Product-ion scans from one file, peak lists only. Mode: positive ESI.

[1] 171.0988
strong (>30%): 93.0690 97.1024 101.0560 143.0479
medium (5-30%): 53.9465 94.9726 97.9338

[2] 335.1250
strong (>30%): 183.0198 335.1241
medium (5-30%): 64.9774 97.0956 117.9542 127.0483 198.9714 243.1292 277.1754 302.1628 306.1166 317.2036
weak (<5%): 104.9231 289.0094

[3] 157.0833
strong (>30%): 52.9474 59.0494 65.9426 83.9291 96.9384 97.0042 142.0756
medium (5-30%): 51.9412 97.9398 128.0621
weak (<5%): 97.0402

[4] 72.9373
strong (>30%): 45.0333 55.9344 72.9372
medium (5-30%): 41.0384 43.0174 45.0520 56.0490 58.0648
weak (<5%): 43.9411 55.9627

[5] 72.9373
strong (>30%): 44.0492 45.0342 55.9344 72.9366
medium (5-30%): 41.0384 43.0184 44.9968 55.0542
weak (<5%): 45.2753

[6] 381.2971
strong (>30%): 89.0600 381.2956
medium (5-30%): 40.9596 64.9758 91.0522 108.0856 146.9114 227.1304 245.0297 272.8753 274.7986 333.0479 338.2421 349.2310

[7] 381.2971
strong (>30%): 62.9823 82.0716 90.9770 111.1147 268.9330 381.2951
medium (5-30%): 91.0034 99.0779 195.1202 206.9554 316.8936 319.2318
weak (<5%): 261.3173

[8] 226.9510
strong (>30%): 90.9769
medium (5-30%): 69.0707 111.9949 124.9700 137.0046 149.0552 167.0176 197.0258
weak (<5%): 119.0818 138.9706 169.0868 170.8641

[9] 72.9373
strong (>30%): 55.9348 72.9370
medium (5-30%): 43.0177 45.0337
weak (<5%): 45.0460

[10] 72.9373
strong (>30%): 55.9345 72.9371
medium (5-30%): 45.0337
weak (<5%): 41.0387 43.0183 43.0543

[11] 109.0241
strong (>30%): 46.9877 76.9980
medium (5-30%): 56.9918 59.0073 62.9826 79.0136
weak (<5%): 44.9922 45.0330 54.0337 60.9877 64.9774 75.0026 92.9921

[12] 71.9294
strong (>30%): 55.9349 71.9295
medium (5-30%): 44.0498 55.9572 56.0504
weak (<5%): 42.0339 55.0532 57.0576 70.0669

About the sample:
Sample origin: Homo sapiens
Mass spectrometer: 6545 Q-TOF LC/MS
Project: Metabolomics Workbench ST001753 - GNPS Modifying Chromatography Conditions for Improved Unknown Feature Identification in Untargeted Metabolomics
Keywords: GNPS
